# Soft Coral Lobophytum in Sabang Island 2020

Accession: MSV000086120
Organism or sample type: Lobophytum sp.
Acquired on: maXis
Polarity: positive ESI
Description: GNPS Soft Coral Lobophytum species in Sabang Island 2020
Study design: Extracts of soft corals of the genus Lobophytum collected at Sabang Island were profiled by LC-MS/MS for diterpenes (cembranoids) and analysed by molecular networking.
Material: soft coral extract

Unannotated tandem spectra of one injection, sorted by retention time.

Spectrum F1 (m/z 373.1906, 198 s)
M/Z:
93.0377,95.0559,109.0707,121.0728,131.0593,133.0750,145.0773,147.0891,149.0713,155.0595,156.0718,157.0772,159.0591,161.1047,163.0517,173.0738,186.0836,195.0953,197.0729,201.0712,211.0929,212.9256,229.1004,247.9196,251.1611,301.1268,313.1285,313.1688,341.1675,353.1656,355.1795,356.1780,357.1489,357.1933,371.1734,373.1898
I:
0.119,0.048,0.044,0.043,0.062,0.127,0.080,0.042,0.113,0.055,0.075,0.063,0.041,0.056,0.050,0.068,0.043,0.055,0.041,0.042,0.045,0.044,0.042,0.050,0.043,0.046,0.061,0.045,0.054,0.053,0.170,0.071,0.065,0.044,0.655,1.000

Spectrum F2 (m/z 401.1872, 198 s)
M/Z:
95.0545,109.0710,115.9302,129.0451,133.0707,133.9451,135.0537,145.0721,147.0513,147.0960,148.0975,159.0939,163.0457,185.0787,206.0686,214.8992,219.0804,285.0944,325.1632,339.1817,340.1831,341.1951,342.2054,343.1486,343.1713,343.2134,345.1260,345.1576,355.1772,357.1933,371.1725,372.1822,383.1710,385.1996,399.2077,401.1872
I:
0.060,0.055,0.052,0.095,0.062,0.088,0.075,0.067,0.054,0.055,0.057,0.096,0.081,0.054,0.053,0.050,0.096,0.054,0.056,0.206,0.057,0.167,0.062,0.053,0.069,0.082,0.065,0.057,0.083,0.128,0.447,0.142,0.071,0.082,0.271,1.000

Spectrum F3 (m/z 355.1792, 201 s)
M/Z:
93.0370,119.0568,157.0742,163.0519,173.0721,197.1147,257.1373,297.1343,298.1380,355.1788
I:
0.042,0.044,0.037,0.043,0.039,0.041,0.052,0.904,0.124,1.000

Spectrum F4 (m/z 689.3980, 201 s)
M/Z:
297.1336,353.1641,355.1789,356.1828,357.1591,357.1942,358.1631,358.1976,359.2061
I:
0.151,0.040,0.799,0.188,0.763,1.000,0.145,0.217,0.041

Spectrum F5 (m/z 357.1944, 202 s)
M/Z:
93.0355,105.0404,107.0555,119.0579,121.0732,143.0609,145.0767,155.0636,157.0782,159.0598,159.0925,161.0737,163.0533,169.0766,171.0936,173.0795,173.1100,185.1109,195.0951,197.1152,297.1335,298.1371,299.1467,327.1839,337.1656,339.1883,341.1929,355.1780,357.1940
I:
0.019,0.017,0.026,0.016,0.017,0.020,0.021,0.027,0.045,0.020,0.022,0.023,0.031,0.029,0.025,0.015,0.016,0.023,0.023,0.020,0.249,0.053,0.028,0.014,0.017,0.027,0.014,0.339,1.000

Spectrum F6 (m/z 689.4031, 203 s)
M/Z:
353.1642,355.1790,356.1834,357.1585,357.1946,358.1976,359.2050
I:
0.043,0.309,0.055,0.158,1.000,0.160,0.051

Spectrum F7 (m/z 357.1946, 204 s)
M/Z:
81.0357,93.0372,95.0527,105.0412,119.0547,123.0150,123.0501,131.0598,133.0748,135.0880,137.0693,143.0592,145.0753,147.0910,155.0661,157.0794,159.0946,163.0902,165.0716,167.0617,169.0778,175.0489,185.1113,195.0957,199.0924,215.0866,223.1261,225.1452,283.1548,297.1330,299.1528,299.1877,327.1837,341.1998,355.1761,357.1931
I:
0.041,0.017,0.030,0.026,0.021,0.020,0.019,0.039,0.032,0.029,0.027,0.069,0.054,0.021,0.030,0.040,0.039,0.019,0.020,0.028,0.041,0.017,0.033,0.031,0.030,0.020,0.019,0.024,0.020,0.142,0.022,0.022,0.024,0.019,0.231,1.000

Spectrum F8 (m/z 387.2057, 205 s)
M/Z:
91.0192,105.0404,111.0506,117.0430,121.0375,131.0591,141.0468,149.0707,173.0755,185.1114,202.0820,207.1184,231.0381,233.0994,245.0969,254.0531,261.0964,273.1307,287.1074,299.1147,299.1544,301.1191,311.1164,311.1480,313.1303,327.1397,341.1657,343.1783,346.1193,353.1644,357.1577,357.1960,369.1826,385.1891,385.2343,387.2044
I:
0.031,0.031,0.027,0.035,0.036,0.046,0.029,0.060,0.037,0.031,0.037,0.031,0.036,0.042,0.036,0.028,0.112,0.046,0.029,0.146,0.028,0.036,0.029,0.045,0.066,0.027,0.028,0.046,0.039,0.056,0.048,0.035,0.032,0.523,0.036,1.000

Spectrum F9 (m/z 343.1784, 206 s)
M/Z:
98.9563,105.0389,107.0554,109.0354,119.0584,123.0872,131.0587,144.9667,145.0741,149.0727,156.0420,157.0786,159.0555,159.0947,161.0704,161.1116,163.0896,169.0788,173.0805,179.0478,181.0777,183.0959,187.0910,190.1027,201.0763,207.1018,211.1304,213.0734,227.1629,231.0327,235.0578,239.1293,267.1591,285.1753,341.2000,343.1784
I:
0.007,0.009,0.009,0.011,0.015,0.006,0.013,0.006,0.019,0.012,0.006,0.012,0.007,0.014,0.010,0.010,0.009,0.018,0.008,0.008,0.006,0.011,0.017,0.008,0.007,0.008,0.007,0.007,0.006,0.006,0.006,0.007,0.010,0.010,0.044,1.000

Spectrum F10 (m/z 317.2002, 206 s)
M/Z:
81.0360,91.0199,93.0370,95.0166,95.0549,105.0387,107.0553,109.0350,117.0414,119.0570,121.0366,121.0722,123.0523,131.0580,133.0745,135.0535,135.0905,143.0586,144.0662,145.0752,147.0544,147.0921,149.0718,157.0770,159.0574,159.0936,161.0718,161.1087,169.0779,171.0948,173.0727,173.1102,175.0894,177.0694,183.0953,197.1136
I:
0.302,0.339,0.624,0.263,0.361,1.000,0.758,0.270,0.260,0.745,0.330,0.706,0.335,0.438,0.714,0.329,0.320,0.443,0.263,0.725,0.353,0.576,0.439,0.785,0.278,0.656,0.923,0.308,0.287,0.468,0.291,0.605,0.423,0.385,0.308,0.316

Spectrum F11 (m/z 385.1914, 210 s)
M/Z:
81.0341,93.0354,97.0341,147.0922,155.0613,159.0916,161.0725,177.0682,183.0975,188.8967,189.0333,202.0908,204.8663,213.1086,230.1623,233.0937,249.1082,261.0952,283.1410,299.1179,311.1448,327.1493,329.1555,341.1961,355.1421,355.1750,357.1985,367.1769,369.1559,369.1921,383.1735,385.1907
I:
0.060,0.032,0.041,0.042,0.040,0.042,0.041,0.036,0.043,0.039,0.033,0.037,0.034,0.043,0.042,0.032,0.034,0.037,0.033,0.044,0.031,0.030,0.044,0.056,0.057,0.189,0.062,0.070,0.037,0.047,0.108,1.000

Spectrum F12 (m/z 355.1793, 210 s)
M/Z:
93.0369,95.0166,95.0526,105.0380,119.0589,128.1167,135.0879,143.0566,145.0379,145.0747,155.0877,157.0771,159.0551,169.0825,173.0707,173.1111,177.0692,182.0888,193.0797,195.0981,199.1242,205.1381,209.1130,221.1199,247.0504,262.1685,314.2004,337.1642,353.1624,355.1786
I:
0.009,0.007,0.008,0.005,0.006,0.005,0.005,0.005,0.006,0.007,0.006,0.012,0.006,0.006,0.006,0.006,0.011,0.006,0.005,0.006,0.006,0.007,0.006,0.006,0.006,0.006,0.007,0.013,0.014,1.000

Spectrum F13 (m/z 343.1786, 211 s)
M/Z:
95.0168,105.0403,107.0231,107.0545,109.0712,117.0426,121.0352,121.0696,131.0584,133.0732,145.0756,147.0512,147.0932,149.0682,155.0604,157.0744,158.0857,161.0768,171.0907,181.0764,183.9895,185.0221,190.1001,195.0647,197.1115,201.1466,221.1137,229.1397,237.1054,237.9368,246.9414,257.1087,328.2164,341.1570,341.1963,343.1781
I:
0.053,0.071,0.043,0.103,0.045,0.069,0.078,0.059,0.126,0.056,0.148,0.045,0.059,0.044,0.060,0.091,0.042,0.081,0.041,0.051,0.044,0.046,0.056,0.046,0.078,0.047,0.060,0.055,0.049,0.044,0.040,0.051,0.067,0.045,0.175,1.000

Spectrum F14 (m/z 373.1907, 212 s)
M/Z:
81.0358,95.0150,95.0523,105.0405,109.0352,119.0570,133.0402,135.0523,143.0576,145.0777,147.0555,147.0896,157.0780,161.0720,163.0520,175.0879,177.0668,179.0851,187.0517,189.0681,195.0980,203.0848,211.1291,215.1265,227.0872,233.0960,241.1013,279.1587,313.1676,315.1806,327.1473,355.1834,355.9486,357.1976,371.1736,373.1906
I:
0.061,0.053,0.111,0.103,0.057,0.071,0.051,0.066,0.052,0.096,0.093,0.065,0.069,0.073,0.090,0.059,0.065,0.072,0.055,0.065,0.063,0.067,0.075,0.064,0.072,0.067,0.061,0.057,0.062,0.085,0.212,0.189,0.062,0.116,0.668,1.000

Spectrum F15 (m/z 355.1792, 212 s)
M/Z:
93.0395,95.0550,99.0149,105.0424,107.0545,119.0559,121.0714,129.0443,131.0593,133.0761,135.0544,143.0580,145.0748,151.0506,157.0421,159.0939,163.0550,169.0761,171.0934,173.0745,173.1131,189.0282,195.1012,211.0327,255.1259,283.1560,297.1404,311.1475,314.1961,325.1618,327.1487,327.1803,337.1661,339.1820,353.1580,355.1791
I:
0.009,0.011,0.009,0.014,0.009,0.011,0.013,0.007,0.019,0.014,0.007,0.008,0.015,0.007,0.007,0.016,0.009,0.015,0.012,0.009,0.011,0.009,0.010,0.006,0.006,0.008,0.007,0.007,0.010,0.008,0.009,0.012,0.011,0.012,0.020,1.000

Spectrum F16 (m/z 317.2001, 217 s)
M/Z:
81.0351,91.0207,93.0375,95.0527,105.0395,107.0548,109.0336,119.0566,121.0723,131.0576,133.0744,135.0535,143.0595,145.0761,147.0564,147.0920,149.0726,155.0609,156.0683,157.0773,159.0929,161.0729,161.1093,165.0675,169.0788,171.0945,173.0741,173.1103,175.0896,177.0691,183.0953,185.1109,187.0885,195.0970,199.0910,213.1084
I:
0.506,0.454,0.664,0.389,0.902,0.772,0.508,0.981,0.523,0.820,0.889,0.642,0.837,0.907,0.497,0.761,0.646,0.442,0.500,0.696,1.000,0.805,0.356,0.781,0.531,0.744,0.515,0.511,0.812,0.356,0.610,0.423,0.393,0.389,0.403,0.359

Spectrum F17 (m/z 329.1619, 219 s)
M/Z:
91.0205,105.0400,107.0545,109.0720,119.0570,121.0730,123.0559,129.0431,133.0734,135.0535,137.0686,142.0508,143.0649,145.0773,147.0554,157.0750,159.0552,159.0919,161.0728,169.0774,171.0935,173.0744,181.0768,183.0953,185.1122,187.0902,191.0848,195.0963,197.0744,197.1110,199.0916,201.1089,210.0903,213.1092,253.1062,329.1616
I:
0.099,0.095,0.148,0.101,0.113,0.117,0.081,0.102,0.119,0.124,0.091,0.100,0.145,0.180,0.198,0.211,0.119,0.110,0.198,0.128,0.176,0.120,0.145,0.137,0.103,0.172,0.102,0.101,0.102,0.113,0.101,0.101,0.094,0.149,0.097,1.000

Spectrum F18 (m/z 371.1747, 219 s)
M/Z:
95.0170,105.0399,120.9508,121.0735,129.0443,131.0588,142.0505,145.0752,159.0931,173.0787,179.0577,186.0774,187.0553,188.8965,201.0682,206.9102,217.0988,255.1189,259.1160,267.0709,296.9239,298.1355,313.1292,325.1739,327.1472,329.1602,339.1497,353.1692,355.1793,369.1892,371.1746
I:
0.042,0.079,0.042,0.037,0.045,0.048,0.036,0.051,0.080,0.042,0.039,0.041,0.065,0.085,0.048,0.048,0.036,0.039,0.048,0.033,0.033,0.034,0.047,0.033,0.034,0.046,0.046,0.043,0.053,0.223,1.000

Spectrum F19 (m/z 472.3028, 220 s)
M/Z:
249.2047,337.2608,392.3056,408.3020,409.3063,410.3076,457.2798,472.3026
I:
0.055,0.105,0.076,1.000,0.292,0.044,0.045,0.764

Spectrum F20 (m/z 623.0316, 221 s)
M/Z:
287.9351,289.9290,331.9432,351.9515,373.9555,393.9633,413.9704,415.9667,455.9829,457.9779,475.9889,477.9860,540.0046,541.0077,558.0149,623.0317
I:
0.034,0.040,0.067,0.042,0.034,0.147,0.077,0.092,0.118,0.047,0.142,0.278,0.744,0.090,0.224,1.000

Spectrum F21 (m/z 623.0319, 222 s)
M/Z:
269.9214,287.9347,289.9315,331.9442,351.9517,353.9461,393.9635,395.9601,413.9691,415.9666,455.9841,457.9787,475.9892,477.9861,478.9820,540.0045,541.0073,558.0148,623.0321
I:
0.034,0.036,0.054,0.078,0.062,0.034,0.192,0.035,0.111,0.101,0.171,0.045,0.189,0.299,0.035,0.778,0.095,0.259,1.000

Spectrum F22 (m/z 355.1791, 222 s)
M/Z:
79.9892,81.0350,91.0204,97.0324,101.0307,105.0389,109.0338,119.0566,131.0578,133.0750,147.0894,157.0772,159.0932,163.0924,169.0762,170.0915,171.0974,173.0755,173.1138,181.0821,183.0930,185.1118,189.0710,195.0983,197.1154,199.0945,225.0314,233.1264,241.1069,297.1733,311.1468,311.1833,325.1663,339.1797,353.1656,355.1791
I:
0.024,0.037,0.028,0.034,0.026,0.067,0.031,0.029,0.069,0.035,0.027,0.059,0.051,0.033,0.026,0.023,0.041,0.022,0.025,0.046,0.024,0.022,0.024,0.026,0.023,0.032,0.034,0.025,0.024,0.022,0.042,0.033,0.023,0.029,0.059,1.000

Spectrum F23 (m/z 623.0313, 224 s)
M/Z:
269.9229,287.9355,289.9314,291.9260,331.9435,333.9396,351.9515,353.9477,373.9567,393.9630,413.9713,415.9669,455.9831,457.9787,475.9899,477.9846,478.9841,540.0046,541.0077,558.0146,623.0323
I:
0.037,0.044,0.051,0.034,0.084,0.037,0.071,0.041,0.037,0.159,0.109,0.117,0.151,0.043,0.172,0.308,0.036,0.801,0.091,0.273,1.000

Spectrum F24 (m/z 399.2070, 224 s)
M/Z:
93.0385,119.0551,120.0575,131.0578,143.0602,145.0755,147.0905,157.0777,161.0760,181.0800,183.0919,187.0925,243.1245,321.1741,337.1659,338.1683,339.1836,340.1876,341.1971,353.1995,357.1939,371.1702,379.1798,383.2111,397.1916,399.2077
I:
0.019,0.031,0.026,0.032,0.019,0.022,0.025,0.033,0.028,0.032,0.021,0.024,0.032,0.022,0.173,0.053,0.261,0.065,0.064,0.037,0.024,0.020,0.022,0.118,0.450,1.000

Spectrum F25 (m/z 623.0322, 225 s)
M/Z:
289.9282,331.9437,351.9502,353.9467,393.9633,413.9710,415.9678,455.9831,457.9790,475.9888,477.9851,478.9830,540.0039,541.0059,558.0137,623.0316
I:
0.039,0.062,0.054,0.038,0.143,0.104,0.097,0.115,0.041,0.162,0.261,0.037,0.754,0.086,0.242,1.000

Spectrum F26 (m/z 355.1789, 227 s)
M/Z:
105.0392,107.0532,119.0555,131.0594,133.0741,145.0758,147.0538,147.0951,161.0699,161.1134,163.0537,169.0804,171.0926,175.0446,177.0670,181.0790,182.0953,183.1074,185.1111,187.0888,195.0949,197.1115,203.0464,209.1151,215.0467,230.1097,241.0657,255.1624,294.2162,297.1711,313.2036,314.1964,320.1915,339.1763,353.1640,355.1784
I:
0.014,0.014,0.010,0.026,0.026,0.015,0.010,0.015,0.012,0.012,0.029,0.013,0.011,0.010,0.016,0.021,0.011,0.010,0.017,0.011,0.026,0.019,0.012,0.019,0.014,0.010,0.010,0.012,0.011,0.023,0.014,0.013,0.010,0.009,0.014,1.000

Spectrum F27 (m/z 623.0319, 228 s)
M/Z:
289.9304,331.9442,351.9497,393.9628,413.9713,415.9666,455.9830,457.9788,475.9899,477.9855,540.0038,541.0077,558.0151,623.0312
I:
0.055,0.080,0.068,0.147,0.087,0.121,0.149,0.039,0.182,0.293,0.836,0.102,0.245,1.000

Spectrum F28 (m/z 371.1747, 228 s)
M/Z:
188.0237,311.1502,325.1300,326.1343,339.1466,340.1504,371.1750
I:
0.104,0.073,1.000,0.166,0.234,0.046,0.042

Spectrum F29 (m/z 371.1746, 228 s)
M/Z:
188.0237,311.1497,325.1305,326.1338,339.1472,340.1500,371.1752
I:
0.119,0.080,1.000,0.161,0.227,0.044,0.053

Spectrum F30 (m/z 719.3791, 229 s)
M/Z:
188.0235,311.1507,325.1305,326.1341,339.1476,353.1634,369.1595,369.1958,371.1743,372.1775,373.1880
I:
0.056,0.087,0.489,0.102,0.082,0.081,0.041,0.051,1.000,0.217,0.099

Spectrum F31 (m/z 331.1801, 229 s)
M/Z:
93.0373,105.0387,107.0554,119.0565,129.0416,131.0588,133.0740,135.0538,143.0595,145.0754,157.0770,159.0561,159.0934,161.0729,163.0518,169.0781,171.0944,173.0738,175.0523,177.0690,183.0959,185.0761,185.1126,187.0904,189.0702,197.1127,199.0925,201.0716,201.1082,209.1134,213.1099,227.1264,243.1220,255.1221,271.1542,313.1673
I:
0.349,0.469,0.327,0.427,0.310,0.584,0.607,0.355,0.373,0.647,0.721,0.364,0.397,0.521,0.393,0.534,0.597,0.454,0.368,1.000,0.417,0.487,0.601,0.627,0.391,0.314,0.600,0.416,0.381,0.513,0.676,0.821,0.328,0.609,0.401,0.553

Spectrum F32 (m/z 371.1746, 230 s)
M/Z:
188.0248,203.1226,311.1496,325.1305,326.1324,339.1478,340.1516,353.1641,369.1957,371.1762
I:
0.097,0.043,0.062,1.000,0.158,0.283,0.043,0.074,0.088,0.154

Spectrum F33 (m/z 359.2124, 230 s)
M/Z:
93.0368,105.0391,107.0552,119.0562,121.0364,121.0725,131.0582,133.0381,133.0740,143.0607,145.0750,147.0551,151.0507,155.0613,156.0680,157.0775,159.0556,159.0934,161.0721,169.0779,171.0947,173.0741,173.1103,181.0804,182.0867,183.0939,185.1111,195.0965,197.1124,198.1168,201.1068,207.0979,215.1255,299.1882,357.1938,359.2083
I:
0.136,0.213,0.147,0.250,0.198,0.259,0.249,0.103,0.151,0.301,0.305,0.167,0.101,0.344,0.125,0.254,0.122,0.221,0.115,0.242,0.189,0.154,0.137,0.107,0.248,0.180,0.151,0.255,1.000,0.157,0.108,0.109,0.226,0.114,0.345,0.129

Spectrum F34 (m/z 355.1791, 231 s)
M/Z:
91.0212,105.0387,107.0567,119.0580,121.0362,121.0729,129.0430,131.0584,133.0739,142.0548,143.0599,145.0764,147.0554,147.0898,155.0616,157.0778,159.0558,159.0927,165.0479,167.0626,169.0794,171.0947,181.0800,182.0869,183.0976,193.0825,195.0963,197.1124,198.1211,208.1048,209.1139,215.1245,251.1636,297.1785,353.1641,355.1789
I:
0.082,0.253,0.101,0.118,0.144,0.157,0.087,0.277,0.146,0.072,0.129,0.272,0.130,0.077,0.182,0.229,0.094,0.114,0.096,0.111,0.161,0.214,0.183,0.115,0.166,0.076,0.288,0.343,0.071,0.085,0.170,0.074,0.130,0.078,0.178,1.000

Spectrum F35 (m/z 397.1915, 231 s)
M/Z:
93.0358,103.0225,112.0809,121.0721,131.0584,143.0593,145.0740,147.0940,154.1008,159.0954,171.0926,173.0756,175.0551,183.0929,185.0344,185.1145,195.0978,197.1158,211.1311,213.1066,215.1226,227.1271,319.1553,321.1669,331.1574,337.1649,339.1833,355.1734,357.1947,358.1992,379.1799,381.1971,382.1949,394.3211,395.2095,397.1906
I:
0.131,0.073,0.174,0.077,0.092,0.111,0.069,0.075,0.114,0.178,0.156,0.101,0.085,0.144,0.069,0.079,0.089,0.093,0.071,0.078,0.086,0.084,0.378,0.325,0.071,0.197,0.443,0.224,0.625,0.091,0.239,1.000,0.181,0.071,0.117,0.639

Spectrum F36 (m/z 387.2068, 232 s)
M/Z:
105.0392,107.0572,121.0763,124.9925,143.0565,145.0746,147.0582,147.0913,155.0623,159.0094,159.0940,165.0680,166.1402,171.0959,175.0865,183.0957,188.0239,188.8999,203.1248,208.1509,215.0421,215.0909,227.0865,241.0300,270.1100,285.1685,286.1716,314.2089,325.1312,326.1333,347.1434,355.1800,356.1800,369.1934,385.1916,387.2064
I:
0.031,0.022,0.031,0.131,0.017,0.022,0.019,0.018,0.023,0.016,0.024,0.022,0.022,0.033,0.018,0.018,0.045,0.021,0.016,0.016,0.018,0.017,0.047,0.019,0.019,0.396,0.058,0.020,0.081,0.033,0.016,0.027,0.022,0.089,0.094,1.000

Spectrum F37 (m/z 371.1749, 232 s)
M/Z:
159.0928,185.1100,188.0235,311.1510,325.1309,326.1345,339.1482,353.1648,369.1899,371.1758
I:
0.048,0.041,0.117,0.098,1.000,0.163,0.186,0.076,0.054,0.086

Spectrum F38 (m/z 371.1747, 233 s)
M/Z:
188.0239,311.1505,325.1306,326.1340,339.1476,340.1498,353.1630,371.1740
I:
0.097,0.102,1.000,0.198,0.187,0.041,0.056,0.047

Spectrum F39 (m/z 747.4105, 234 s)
M/Z:
325.1309,353.1634,371.1748,372.1783,399.2075,400.2106,401.2164
I:
0.126,0.058,0.289,0.063,1.000,0.254,0.053

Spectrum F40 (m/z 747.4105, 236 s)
M/Z:
325.1300,353.1632,369.1953,371.1748,372.1794,373.1887,381.1955,387.2079,399.2067,400.2107,401.2207
I:
0.068,0.049,0.091,0.341,0.068,0.110,0.076,0.054,1.000,0.231,0.095
